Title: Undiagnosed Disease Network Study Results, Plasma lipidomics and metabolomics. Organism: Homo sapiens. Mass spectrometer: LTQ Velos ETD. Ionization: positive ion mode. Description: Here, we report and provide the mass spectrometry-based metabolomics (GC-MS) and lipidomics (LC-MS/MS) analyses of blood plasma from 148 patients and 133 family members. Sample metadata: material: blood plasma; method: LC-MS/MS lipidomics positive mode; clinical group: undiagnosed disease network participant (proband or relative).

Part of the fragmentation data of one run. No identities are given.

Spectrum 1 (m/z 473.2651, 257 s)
283.1916 | 15
343.2369 | 17
385.2848 | 25
409.4269 | 14
413.1837 | 18
437.1333 | 16
438.2719 | 23
454.4532 | 20
455.2906 | 76
456.2744 | 100

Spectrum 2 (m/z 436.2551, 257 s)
99.1175 | 31
113.1451 | 18
122.9966 | 21
157.0592 | 31
377.2055 | 16
400.4561 | 16
401.2942 | 19
417.3428 | 24
418.3427 | 100
419.2037 | 64

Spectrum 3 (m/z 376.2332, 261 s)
99.0374 | 33
111.0207 | 6
113.1238 | 11
115.1367 | 8
123.0908 | 6
141.1079 | 6
157.0391 | 44
341.2795 | 35
358.2782 | 20
359.1707 | 100

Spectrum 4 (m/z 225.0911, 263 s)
165.0976 | 26
179.1116 | 9
183.1435 | 4
189.2018 | 4
197.0960 | 83
207.0841 | 31
225.0876 | 100

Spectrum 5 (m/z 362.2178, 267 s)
97.1147 | 13
99.0282 | 25
101.1170 | 11
113.1277 | 22
123.0004 | 11
157.0463 | 15
232.1721 | 8
344.1775 | 31
345.1585 | 100
362.2219 | 51

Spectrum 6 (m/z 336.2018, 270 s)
97.0963 | 5
112.9362 | 4
123.0432 | 6
222.0812 | 4
276.1248 | 5
290.2365 | 6
300.1232 | 5
318.1580 | 39
319.1823 | 16
336.2057 | 100

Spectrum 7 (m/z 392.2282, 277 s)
97.0847 | 18
99.1030 | 33
113.1087 | 25
115.0918 | 16
123.1608 | 14
157.0912 | 32
262.2228 | 14
357.1760 | 32
374.2990 | 75
375.2108 | 100

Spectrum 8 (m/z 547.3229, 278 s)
417.3021 | 35
459.2637 | 14
471.2501 | 15
487.3175 | 36
489.2993 | 12
512.3010 | 27
528.6158 | 13
529.3590 | 100
530.2867 | 59
538.5889 | 14

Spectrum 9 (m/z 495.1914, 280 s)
127.0155 | 4
179.0469 | 4
181.0260 | 9
195.0418 | 35
209.0573 | 5
283.1095 | 8
313.1199 | 21
369.1826 | 54
439.1284 | 94
495.1902 | 100

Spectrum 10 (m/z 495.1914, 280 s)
369.2227 | 11
439.1241 | 100
477.3302 | 7

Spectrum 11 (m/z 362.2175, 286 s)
97.0497 | 10
99.1241 | 16
111.0892 | 9
113.1078 | 14
123.0112 | 8
157.1391 | 11
327.2458 | 9
344.1310 | 24
345.1721 | 100
362.2128 | 52

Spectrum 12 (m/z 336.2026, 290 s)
115.1152 | 8
123.1357 | 7
206.2540 | 6
222.2182 | 8
248.2729 | 8
276.2951 | 8
278.3121 | 12
301.2443 | 7
318.2412 | 100
319.2076 | 29

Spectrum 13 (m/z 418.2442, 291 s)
319.2331 | 9
359.2369 | 20
361.2188 | 10
373.3545 | 8
383.2572 | 16
384.2504 | 9
401.2288 | 100
402.2479 | 40
411.0782 | 6
418.2487 | 37

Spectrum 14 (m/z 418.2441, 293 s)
97.0350 | 8
99.0034 | 10
113.0914 | 7
157.1125 | 9
341.2725 | 13
355.1695 | 8
373.1970 | 9
383.1929 | 25
400.3238 | 22
401.2314 | 100

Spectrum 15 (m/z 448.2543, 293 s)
115.0178 | 17
157.0786 | 21
169.0663 | 30
318.1721 | 36
392.2624 | 15
412.3942 | 16
413.2616 | 32
429.3677 | 29
430.3407 | 63
431.1917 | 100

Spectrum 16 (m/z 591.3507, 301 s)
403.2664 | 13
461.2651 | 33
477.2550 | 16
503.3589 | 10
531.2961 | 28
533.2319 | 28
556.3768 | 13
573.3358 | 100
574.3585 | 67
582.6979 | 11

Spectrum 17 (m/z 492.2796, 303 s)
113.1048 | 23
123.1020 | 24
157.0478 | 22
248.1531 | 19
362.2379 | 63
432.2115 | 27
457.2673 | 37
473.4364 | 40
474.3745 | 99
475.2180 | 100

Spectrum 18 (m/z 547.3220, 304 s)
417.2756 | 28
459.3120 | 13
487.2358 | 23
489.2791 | 21
501.3675 | 8
511.2825 | 9
512.3454 | 22
529.3129 | 100
530.3600 | 56
538.2414 | 9

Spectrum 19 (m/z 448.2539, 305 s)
99.0122 | 16
113.0481 | 18
114.9961 | 19
141.1817 | 17
169.0861 | 25
318.1914 | 30
413.2603 | 20
429.4058 | 28
430.3268 | 57
431.1994 | 100

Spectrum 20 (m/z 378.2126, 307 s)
97.0727 | 44
99.0954 | 66
101.1297 | 37
113.0922 | 40
115.0942 | 39
141.1089 | 28
157.1186 | 41
248.1452 | 51
360.1475 | 100
361.1794 | 73

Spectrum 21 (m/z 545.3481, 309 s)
415.3514 | 31
457.2424 | 17
485.2249 | 35
487.3550 | 21
501.2816 | 16
509.3398 | 18
510.4479 | 32
526.5450 | 17
527.3984 | 100
528.3291 | 66

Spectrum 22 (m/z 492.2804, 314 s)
123.1400 | 24
157.0099 | 20
362.2751 | 42
432.3184 | 27
456.6641 | 17
457.3524 | 21
473.3300 | 31
474.2945 | 89
475.2179 | 64
492.2743 | 100

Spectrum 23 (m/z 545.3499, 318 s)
299.2457 | 11
471.2494 | 11
478.3598 | 11
485.3719 | 21
487.3135 | 20
501.3635 | 16
509.0910 | 20
510.3622 | 29
527.3320 | 100
528.3205 | 54

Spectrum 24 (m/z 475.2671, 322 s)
113.1226 | 8
123.0964 | 8
157.0084 | 11
346.2702 | 14
399.2080 | 8
420.2422 | 11
441.2220 | 19
457.4628 | 15
458.4502 | 27
459.2654 | 100

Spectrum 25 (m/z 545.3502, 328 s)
415.1910 | 17
471.3834 | 11
478.5251 | 15
485.1260 | 18
487.2627 | 12
501.4114 | 16
509.2941 | 10
510.2661 | 26
527.3706 | 100
528.4445 | 64

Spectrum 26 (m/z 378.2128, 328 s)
99.1113 | 80
111.1247 | 42
113.1239 | 31
115.0376 | 61
123.0608 | 28
141.1507 | 40
157.1425 | 45
248.0892 | 47
360.2572 | 88
361.1997 | 100

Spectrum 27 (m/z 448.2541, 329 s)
99.0266 | 21
115.1141 | 20
157.0969 | 19
169.0730 | 30
318.2117 | 34
371.1235 | 19
413.2386 | 25
429.4228 | 28
430.3294 | 71
431.2066 | 100

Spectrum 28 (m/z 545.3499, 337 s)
415.3598 | 10
457.2195 | 9
483.9543 | 10
485.2763 | 9
487.3851 | 11
501.3375 | 13
510.3298 | 28
527.4591 | 55
528.2210 | 23
545.3576 | 100

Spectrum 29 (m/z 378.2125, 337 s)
97.0586 | 49
101.0415 | 41
111.0641 | 49
113.1160 | 50
115.1221 | 69
141.0589 | 48
157.0419 | 66
247.9731 | 57
360.2032 | 97
361.1926 | 100

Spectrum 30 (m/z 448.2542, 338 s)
99.0750 | 20
115.0790 | 19
169.0946 | 28
318.2023 | 41
371.1749 | 20
412.4417 | 20
413.2357 | 26
429.3733 | 31
430.3452 | 82
431.2995 | 100

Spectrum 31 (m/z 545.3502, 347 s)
165.0761 | 18
415.2965 | 38
425.0839 | 15
485.2751 | 26
487.2948 | 19
501.1915 | 19
509.5041 | 19
510.4007 | 23
527.2490 | 100
528.3545 | 91

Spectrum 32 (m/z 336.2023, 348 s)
97.0650 | 59
113.0600 | 30
123.0805 | 56
162.1273 | 36
164.1072 | 48
195.0597 | 31
248.2058 | 47
318.1705 | 40
318.2098 | 100
318.2416 | 66

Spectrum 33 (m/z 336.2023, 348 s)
113.1384 | 7
123.0757 | 10
222.1401 | 13
248.2534 | 8
276.1303 | 16
278.2105 | 8
290.3309 | 9
300.2794 | 13
318.2050 | 100
319.1653 | 40

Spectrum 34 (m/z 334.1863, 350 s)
97.1210 | 11
99.1326 | 9
101.1062 | 12
115.1151 | 17
157.0577 | 14
171.1945 | 13
299.1361 | 11
316.1813 | 33
317.2036 | 47
334.1901 | 100

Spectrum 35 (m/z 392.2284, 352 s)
97.0908 | 19
99.0773 | 22
113.0461 | 27
115.0708 | 13
157.1237 | 25
332.2472 | 14
357.1955 | 23
373.4363 | 29
374.3173 | 100
375.1777 | 87

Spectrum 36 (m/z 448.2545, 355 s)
99.1177 | 23
141.0968 | 16
169.0144 | 28
318.2012 | 32
371.1911 | 17
412.3451 | 15
413.3585 | 32
429.3397 | 30
430.4644 | 100
431.2504 | 92

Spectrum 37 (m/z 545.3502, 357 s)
313.2385 | 14
415.2601 | 21
469.3986 | 12
485.3757 | 18
487.4963 | 15
509.4469 | 16
510.4282 | 25
526.4905 | 12
527.4894 | 100
528.3321 | 36

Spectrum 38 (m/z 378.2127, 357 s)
97.1345 | 42
101.0314 | 35
113.0180 | 33
115.1080 | 65
141.1628 | 31
157.0367 | 42
248.2384 | 45
332.2428 | 20
360.2353 | 100
361.1819 | 68

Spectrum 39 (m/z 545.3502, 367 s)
299.2668 | 26
329.2016 | 33
411.3294 | 29
431.3202 | 38
471.1883 | 35
485.1801 | 28
487.2976 | 56
526.2928 | 46
527.3246 | 100
528.3635 | 43

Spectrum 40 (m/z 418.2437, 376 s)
331.2473 | 13
359.2906 | 15
361.2643 | 8
363.1418 | 57
373.2703 | 11
383.3019 | 23
384.3335 | 6
401.3154 | 100
402.2173 | 18
410.8603 | 5

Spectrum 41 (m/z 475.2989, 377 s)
335.3850 | 34
346.2766 | 9
419.3438 | 13
420.2897 | 48
439.4015 | 9
440.4835 | 8
441.2709 | 10
457.4335 | 26
458.3473 | 100
459.3135 | 73

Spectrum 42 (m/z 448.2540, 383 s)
113.0525 | 16
115.0835 | 17
141.1175 | 22
169.0536 | 28
318.1707 | 34
403.3242 | 18
413.2699 | 26
429.4203 | 38
430.4408 | 100
431.2534 | 86

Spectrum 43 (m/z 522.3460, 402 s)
184.0463 | 78
185.0475 | 34
186.0333 | 21
502.3313 | 4
503.3929 | 14
504.3508 | 100

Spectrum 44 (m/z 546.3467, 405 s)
104.1069 | 43
105.1101 | 13
184.0734 | 100
185.0770 | 36
186.0777 | 22
528.3354 | 10
546.3459 | 41

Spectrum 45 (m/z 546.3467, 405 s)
184.0612 | 33
185.0775 | 11
526.5074 | 4
527.4351 | 100
528.3948 | 97
529.4028 | 26

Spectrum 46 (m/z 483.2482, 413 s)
104.1069 | 36
146.9820 | 25
184.0736 | 88
185.0774 | 5
337.2744 | 13
439.2221 | 4
464.3139 | 9
483.2489 | 100

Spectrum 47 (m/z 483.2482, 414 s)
104.0935 | 16
146.9313 | 7
184.0596 | 37
359.2950 | 5
464.3491 | 100
465.3144 | 52

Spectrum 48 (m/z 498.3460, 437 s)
184.0882 | 83
185.0976 | 35
186.0712 | 23
478.3706 | 5
479.4019 | 47
480.3565 | 100
481.1162 | 5
498.3477 | 10

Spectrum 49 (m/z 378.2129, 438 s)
97.0635 | 23
99.0590 | 42
113.1207 | 29
115.0888 | 46
123.0952 | 21
141.1159 | 21
157.1075 | 38
248.2558 | 24
360.2889 | 100
361.3109 | 71

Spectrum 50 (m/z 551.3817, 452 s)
146.9820 | 100
346.3339 | 57
368.3157 | 6
492.3082 | 96
551.3828 | 19

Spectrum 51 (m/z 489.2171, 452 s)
147.0208 | 14
321.0289 | 60
377.0916 | 100
433.1545 | 30
489.2163 | 52

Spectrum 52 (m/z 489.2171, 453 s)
377.0600 | 51
433.1161 | 100
471.3566 | 5

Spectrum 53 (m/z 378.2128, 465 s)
99.0527 | 42
111.1397 | 25
113.1201 | 37
115.1130 | 44
157.0691 | 40
159.2030 | 16
248.1697 | 31
359.3385 | 21
360.2932 | 100
361.1753 | 70

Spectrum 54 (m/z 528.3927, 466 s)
184.0764 | 28
510.4644 | 100

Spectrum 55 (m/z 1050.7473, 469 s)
104.1069 | 59
184.0736 | 100
504.3455 | 10
511.3889 | 10
522.3563 | 58
529.3994 | 59

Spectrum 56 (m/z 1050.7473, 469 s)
504.3894 | 15
511.4318 | 16
522.4328 | 100
528.6927 | 6
529.4280 | 98
536.4079 | 8
543.4713 | 8
625.5057 | 44
632.5754 | 45

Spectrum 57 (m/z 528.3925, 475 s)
184.0563 | 21
510.4101 | 100
511.3555 | 6

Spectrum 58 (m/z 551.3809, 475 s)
491.2239 | 4
492.2994 | 100
533.4193 | 14
551.3835 | 26

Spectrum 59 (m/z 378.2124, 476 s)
97.1348 | 36
99.1382 | 55
113.0142 | 42
115.0659 | 52
123.1387 | 34
141.1504 | 37
157.1085 | 50
248.1375 | 39
360.2361 | 98
361.2054 | 100

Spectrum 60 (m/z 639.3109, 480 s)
337.0231 | 5
339.0279 | 5
393.0868 | 5
394.0901 | 10
395.0923 | 9
526.1833 | 14
527.1867 | 36
582.2458 | 22
583.2495 | 100
639.3126 | 11
